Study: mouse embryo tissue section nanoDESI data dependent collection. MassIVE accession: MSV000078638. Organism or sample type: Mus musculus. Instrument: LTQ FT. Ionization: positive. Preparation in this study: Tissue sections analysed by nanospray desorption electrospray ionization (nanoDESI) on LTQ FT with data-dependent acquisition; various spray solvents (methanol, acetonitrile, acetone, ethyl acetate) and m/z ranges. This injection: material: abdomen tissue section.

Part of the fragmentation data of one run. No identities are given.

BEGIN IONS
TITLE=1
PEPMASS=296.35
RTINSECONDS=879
95.1018 12
122.9324 11
132.1576 9
192.2378 15
197.1306 9
207.1235 63
227.8999 8
228.9868 12
233.2278 9
235.0370 77
237.0860 100
239.0564 11
249.1564 19
251.1159 24
252.1778 11
253.1529 9
254.1557 11
263.1587 31
268.2096 7
277.3053 80
278.1848 14
279.1577 12
END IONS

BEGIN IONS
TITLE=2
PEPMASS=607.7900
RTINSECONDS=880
301.3358 19
329.3972 33
461.3560 4
495.2544 32
496.4103 3
521.5815 3
533.3622 4
546.4102 3
547.2553 4
548.3677 6
549.4412 5
551.3346 100
552.4131 6
560.5067 4
561.5019 6
562.4702 4
563.4736 5
574.3824 6
575.4521 14
588.4843 10
589.4855 18
590.5746 4
END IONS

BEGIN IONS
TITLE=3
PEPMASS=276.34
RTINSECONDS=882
140.0528 16
157.0484 21
164.9843 42
177.1274 21
185.0290 18
186.8690 21
191.0745 99
208.0060 41
208.9246 16
213.2062 37
214.0718 38
217.2017 100
218.2492 22
219.2311 47
221.2525 31
230.1586 37
231.1709 51
232.0843 22
233.1647 37
235.1848 31
247.0647 20
258.2165 45
END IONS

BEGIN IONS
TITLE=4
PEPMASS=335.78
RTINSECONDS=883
148.0533 13
179.9998 5
207.1376 5
208.1221 8
221.1474 5
222.9765 6
233.1487 6
235.2298 7
242.2729 6
245.0002 8
247.2058 15
261.2217 8
263.1183 7
273.3130 6
274.9763 15
277.1422 100
289.1790 7
291.3051 8
303.1316 27
305.2093 37
307.1810 12
317.2072 54
END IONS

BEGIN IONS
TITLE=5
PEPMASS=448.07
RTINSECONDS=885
305.2859 54
335.1595 25
336.2313 15
337.3215 33
344.4194 38
359.4022 16
363.2413 16
365.3492 14
387.3305 26
388.4680 20
389.3463 100
390.4182 25
398.1231 16
401.4408 18
402.1742 13
403.2488 13
415.4057 38
416.4331 17
419.2475 13
429.3578 60
430.3513 35
431.3912 34
END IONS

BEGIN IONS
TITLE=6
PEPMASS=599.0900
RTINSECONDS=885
353.2373 15
408.4151 15
409.1458 23
410.3719 36
435.2891 36
436.3446 100
454.3142 19
486.3428 36
487.2433 16
510.3823 23
511.5305 20
512.6841 15
535.0990 21
538.3796 14
540.2225 21
541.3957 22
552.2291 26
554.2867 14
566.4073 29
567.4672 19
580.5743 55
581.2673 53
END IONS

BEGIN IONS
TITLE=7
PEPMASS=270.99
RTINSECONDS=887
134.8952 100
165.0428 12
168.0446 6
168.8580 7
183.0745 6
195.0971 9
203.0915 18
207.8025 18
211.2655 13
212.1070 8
213.1297 28
214.1449 36
226.0321 10
227.1094 7
229.2372 7
238.1885 13
239.1904 7
242.1527 10
243.2756 13
252.2143 12
253.2933 16
253.9732 9
END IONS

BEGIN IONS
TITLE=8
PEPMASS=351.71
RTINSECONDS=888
179.2058 11
205.0156 9
207.0270 10
219.1447 11
235.1456 15
251.1908 17
263.1690 19
265.3126 9
275.1986 29
276.2247 11
279.2203 12
289.2568 24
291.2279 37
292.3345 18
293.2209 100
305.0521 13
307.1813 22
315.1167 13
319.2928 94
323.0761 20
333.1941 95
334.3579 15
END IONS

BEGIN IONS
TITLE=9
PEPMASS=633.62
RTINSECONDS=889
283.2066 32
305.2886 36
325.8678 55
351.4203 35
439.0787 39
469.1628 33
509.4676 33
520.2819 37
521.2162 52
565.1141 41
572.8941 33
573.5947 35
574.3326 34
575.5341 48
587.4462 39
589.5015 30
600.4707 30
601.5884 42
614.6066 36
615.4216 93
616.4977 31
617.3321 100
END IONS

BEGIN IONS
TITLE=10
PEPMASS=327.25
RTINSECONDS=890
153.0916 11
186.1812 9
191.1447 12
213.9673 63
215.1077 45
228.2628 16
229.2693 15
232.9963 31
250.9648 18
252.1588 13
267.1117 11
268.2440 17
280.2256 10
283.2264 13
291.0203 23
291.9710 10
294.1152 100
295.1733 35
296.2148 11
308.2781 8
309.1569 40
310.2571 26
END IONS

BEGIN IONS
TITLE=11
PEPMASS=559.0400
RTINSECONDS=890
287.1682 6
320.1909 31
321.2011 7
333.2959 8
387.2651 100
388.2921 5
433.3173 22
484.2685 7
486.3413 16
499.4052 10
500.3506 5
501.3441 6
502.2426 4
512.3087 39
513.4144 8
529.3247 7
530.3214 97
531.3093 9
539.5166 7
540.3746 10
541.3687 7
557.5290 30
END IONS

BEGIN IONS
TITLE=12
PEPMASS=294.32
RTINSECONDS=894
149.1172 6
151.1969 9
169.1831 13
170.0395 6
181.0637 10
205.0251 10
207.1125 9
227.0040 9
231.2347 8
233.1985 13
235.2072 100
237.1902 52
251.2336 27
252.2437 9
254.0387 10
261.1356 22
262.1884 17
263.3042 19
264.7343 14
265.9930 15
275.2527 42
277.1224 17
END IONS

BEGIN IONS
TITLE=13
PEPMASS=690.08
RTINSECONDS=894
283.2980 45
311.3676 33
347.0579 24
365.1555 27
407.2335 33
503.2907 42
509.3576 38
527.3560 90
528.4037 28
552.9899 27
577.3659 25
605.0782 26
621.1742 33
629.3624 100
630.4857 46
631.5021 87
643.2776 31
657.3323 47
658.6129 30
671.4447 69
672.5251 43
673.5120 26
END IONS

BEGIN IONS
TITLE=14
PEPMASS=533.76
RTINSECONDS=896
191.0810 8
365.1093 17
385.2648 8
387.1854 13
421.2238 13
461.3076 8
465.0032 22
466.1935 8
473.3472 25
474.4204 15
475.3494 34
486.3979 10
487.2783 11
488.2861 18
497.3309 9
500.4030 7
501.3817 21
502.3378 10
514.5059 11
515.4014 100
516.3036 76
517.2583 15
END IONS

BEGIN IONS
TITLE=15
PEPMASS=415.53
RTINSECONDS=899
132.1065 3
134.9778 4
170.9330 8
172.0450 4
189.0125 10
190.1206 5
190.9879 12
297.2913 8
301.1689 43
302.1298 100
303.1166 31
304.1436 5
325.3046 6
327.2924 3
329.3147 8
355.3060 4
357.1608 6
371.1552 4
383.2688 6
396.3583 8
397.1719 19
398.2361 9
END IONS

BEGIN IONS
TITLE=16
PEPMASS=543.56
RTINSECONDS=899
397.1237 20
430.2416 39
431.1601 30
432.0966 26
455.4448 20
470.3155 31
474.9359 18
482.5476 32
483.3862 66
484.3826 31
485.3329 44
497.1530 18
498.2306 26
499.3956 27
500.3997 27
510.4831 25
511.3976 54
516.1342 100
517.2634 20
524.5305 33
525.4074 65
526.4379 25
END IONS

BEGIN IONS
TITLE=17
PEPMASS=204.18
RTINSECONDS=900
69.8895 7
84.9841 33
88.0016 7
120.8896 19
130.0329 37
134.8985 100
136.0082 21
142.9849 7
145.0844 34
145.8959 12
147.0171 7
158.0801 27
159.0278 19
159.9307 10
161.0059 6
171.0163 19
172.0193 8
175.1175 31
177.0303 9
185.0408 32
186.0937 28
186.9565 40
END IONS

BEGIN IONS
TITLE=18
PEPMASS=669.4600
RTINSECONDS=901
283.3507 77
284.3367 12
311.3311 100
312.3286 18
385.2560 11
386.4375 20
544.3590 25
556.2350 19
557.1670 21
578.1010 14
583.2523 12
595.2697 15
609.2466 12
610.3191 10
611.3989 10
633.3967 11
636.5747 15
637.4888 23
641.2761 25
642.3292 21
650.4761 10
651.3925 32
END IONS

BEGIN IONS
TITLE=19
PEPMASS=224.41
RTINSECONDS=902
68.9703 3
97.9880 3
111.0508 5
147.1012 4
148.8926 8
153.0697 4
155.0917 3
157.0193 4
163.8148 12
164.9416 12
169.1174 8
179.2099 12
180.1697 7
181.0445 3
191.0600 3
192.0964 25
195.1262 21
196.0910 15
197.2318 6
205.8705 45
207.1551 100
208.1651 5
END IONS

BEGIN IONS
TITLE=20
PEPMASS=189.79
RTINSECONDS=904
110.9686 3
116.9558 5
124.1238 2
125.9611 3
130.1049 22
131.1612 6
137.0158 3
144.0590 100
145.1037 17
146.0021 9
149.1584 4
154.0473 2
156.1996 3
159.9531 12
161.0243 10
162.0290 4
172.0736 90
173.1595 20
174.1792 3
175.1001 8
END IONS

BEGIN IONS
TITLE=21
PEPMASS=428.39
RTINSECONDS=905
301.2690 4
309.3398 10
315.1475 4
316.1602 2
325.4029 5
365.0844 5
369.2804 3
395.2922 3
409.3277 3
410.4613 20
411.0845 100
END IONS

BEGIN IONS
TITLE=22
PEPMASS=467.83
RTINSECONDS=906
168.0594 33
270.1979 43
295.6886 40
321.0592 25
340.3357 25
355.1040 100
357.0858 53
397.2148 25
406.4947 36
408.3447 60
409.3615 40
421.4208 30
423.2078 28
424.1031 47
425.1873 39
434.4403 47
435.3193 59
439.3341 32
448.4041 74
449.2002 77
450.4782 26
451.1610 47
END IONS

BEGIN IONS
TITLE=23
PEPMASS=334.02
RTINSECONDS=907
147.9140 9
186.1145 11
207.2246 11
208.1206 17
215.1305 22
228.1007 17
244.2677 8
261.0784 100
262.1489 18
273.0237 9
275.1378 16
277.2976 17
286.9663 13
288.1058 14
289.2012 11
290.1791 14
301.2242 15
302.1915 9
305.2455 16
315.1850 28
316.1498 18
317.1178 13
END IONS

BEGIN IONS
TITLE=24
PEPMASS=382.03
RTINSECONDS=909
191.1412 40
201.1731 15
209.1774 20
233.1646 18
235.0285 17
278.2724 31
293.2416 49
309.2855 14
313.1516 34
321.2951 80
323.3102 95
327.1873 63
335.2118 25
337.3409 16
339.3517 28
345.4119 22
349.2694 97
350.2366 16
351.2712 23
363.1883 100
364.1631 52
366.1191 18
END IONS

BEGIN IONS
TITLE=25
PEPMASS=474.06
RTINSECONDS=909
199.8518 16
267.1813 17
305.3180 37
329.3416 13
345.4253 13
347.2879 17
361.1568 53
362.3831 15
371.2378 14
411.2409 12
413.3705 17
415.3009 49
417.1933 18
427.3030 15
428.3339 11
429.3521 34
441.2521 47
442.4198 18
445.1825 12
455.4128 100
456.3693 52
457.4278 20
END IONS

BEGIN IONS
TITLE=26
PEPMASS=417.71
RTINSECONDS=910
135.0375 100
191.0168 17
277.0969 16
297.3408 68
301.2923 16
305.0151 74
327.1367 19
329.2599 23
332.1802 16
343.2561 16
355.3358 17
357.3809 24
358.3994 19
359.2431 86
371.3945 30
372.6714 12
373.4383 24
381.1702 17
385.3728 51
389.3065 17
399.2955 80
400.2501 21
END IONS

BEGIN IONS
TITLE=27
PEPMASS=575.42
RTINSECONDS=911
363.2800 18
455.4414 66
462.3725 20
463.1696 29
486.4258 23
487.4142 29
490.4240 19
514.2584 23
515.4801 40
516.5103 52
517.4590 55
527.5961 24
528.3368 57
529.4058 21
530.3073 38
531.2810 25
537.1425 19
542.3899 38
543.4396 38
544.4834 19
556.5664 100
557.3915 71
END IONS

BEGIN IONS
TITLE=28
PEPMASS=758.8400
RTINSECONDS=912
475.5297 17
640.3617 17
645.4548 19
646.6744 18
647.5004 13
656.7153 14
669.2504 18
684.8076 17
685.6530 14
695.7744 25
697.7157 39
698.4939 27
699.6530 79
700.7968 16
701.6338 26
713.8256 20
725.7056 40
727.5571 12
730.2750 19
739.6875 100
740.7168 33
741.6726 15
END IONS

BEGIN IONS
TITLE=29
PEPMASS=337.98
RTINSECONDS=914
181.1252 8
189.0752 11
191.1145 30
193.0839 13
221.2371 9
223.1592 8
234.2668 16
235.1250 10
247.2023 47
249.2396 20
263.2110 12
269.1797 13
277.1975 36
279.1845 100
280.1828 18
291.2908 12
293.2773 14
305.2345 53
306.1487 8
319.2613 71
320.3445 24
321.3484 15
END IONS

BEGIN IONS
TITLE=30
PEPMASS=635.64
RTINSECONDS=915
305.2336 17
329.2523 100
330.3420 17
353.1737 16
357.2913 27
481.4487 18
509.2984 21
522.2261 10
523.3034 18
544.9725 11
567.1155 12
574.3046 16
575.4126 18
576.3188 16
597.9762 11
599.6978 10
602.3798 14
603.3816 16
604.4814 12
616.4866 21
617.3821 76
618.4241 31
END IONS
